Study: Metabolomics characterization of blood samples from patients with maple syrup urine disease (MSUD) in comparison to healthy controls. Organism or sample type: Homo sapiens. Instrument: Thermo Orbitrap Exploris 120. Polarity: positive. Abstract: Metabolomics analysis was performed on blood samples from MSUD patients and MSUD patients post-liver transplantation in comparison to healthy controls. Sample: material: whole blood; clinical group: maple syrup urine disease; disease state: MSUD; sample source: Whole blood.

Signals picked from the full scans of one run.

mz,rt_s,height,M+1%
433.0070,50,1.6e5,-
248.6294,50,1.5e5,-
282.0919,50,1.4e5,-
538.9986,50,1.4e5,-
174.2766,50,1.2e5,-
686.1491,50,7.4e5,35
615.0138,50,7.2e5,17
193.0020,50,4.3e5,-
519.0526,50,4.3e5,-
320.0912,50,4.1e5,-
549.5336,50,2.9e5,40
375.5098,50,2.7e5,-
590.0899,50,2.5e5,-
248.0253,50,2.2e5,-
368.1122,50,2.1e5,-
396.1070,50,1.9e5,-
339.0995,50,1.6e5,-
300.0843,50,1.5e5,-
350.1015,50,8.3e5,-
233.9821,50,7.2e5,-
694.0567,50,6.9e5,36
689.0508,50,6.6e5,22
98.9844,50,4.6e5,-
491.9976,50,3.9e5,-
454.9842,50,3.3e5,-
555.0297,50,2.9e5,-
142.0247,50,2.8e5,-
177.0243,50,2.7e5,-
207.9663,50,2.4e5,-
159.0138,50,2.4e5,-
176.1280,50,1.8e5,-
224.0245,50,1.8e5,-
205.0287,50,1.8e5,-
573.0030,50,1.6e5,-
120.0931,50,1.5e5,-
361.2223,50,1.4e5,-
166.0862,50,1.4e5,-
436.1383,50,1.2e5,-
171.0052,50,1.2e5,-
221.0590,50,3.3e5,-
114.0735,50,2.8e5,-
409.9097,50,1.9e5,-
270.9986,50,1.8e5,-
251.9927,50,1.8e5,-
441.1108,50,1.6e5,-
226.0821,50,1.6e5,-
609.0849,50,1.4e5,-
247.0063,50,1.2e5,-
84.0809,51,1.0e6,-
650.9463,51,2.7e5,-
69.0698,51,1.6e5,-
205.9871,51,1.4e5,-
272.9695,51,1.2e5,-
341.0035,51,5.4e5,-
115.0286,51,3.2e5,-
223.9883,51,1.8e5,-
434.9948,51,1.4e5,-
94.5153,51,1.3e5,-
371.0363,51,1.6e6,15
387.0103,51,9.7e5,-
368.0274,51,5.6e5,-
103.5206,51,3.6e5,-
205.1202,51,2.8e5,-
142.0863,51,2.5e5,-
350.0155,51,1.8e5,-
188.0230,51,1.2e5,-
124.0525,51,8.3e5,-
223.5228,51,7.0e5,-
641.1455,51,5.5e5,30
248.0064,51,3.4e5,-
214.5174,51,3.3e5,-
148.0604,51,2.4e5,-
169.0606,51,2.2e5,-
73.0647,51,1.4e5,-
278.0183,51,1.4e5,-
498.1053,52,1.2e6,16
306.0934,52,1.1e6,-
654.1408,52,3.5e5,-
131.0341,52,2.7e5,-
263.0875,52,2.2e5,-
277.1582,52,1.7e5,-
85.0285,52,1.5e5,-
148.0427,52,6.0e5,-
266.1246,52,2.5e5,-
404.2026,52,2.2e5,-
152.0626,52,1.8e5,-
243.1436,52,1.6e6,-
72.9047,52,9.3e5,-
963.2226,52,8.9e5,46
199.1133,52,5.8e5,-
280.1389,52,4.3e5,-
181.4602,52,4.1e5,-
278.0806,52,3.0e5,-
172.0968,52,2.8e5,-
199.6417,52,2.1e5,-
203.6078,52,1.6e5,-
282.1195,53,1.5e6,12
180.6156,53,1.1e6,26
84.0439,53,8.5e5,-
655.1548,53,6.9e5,-
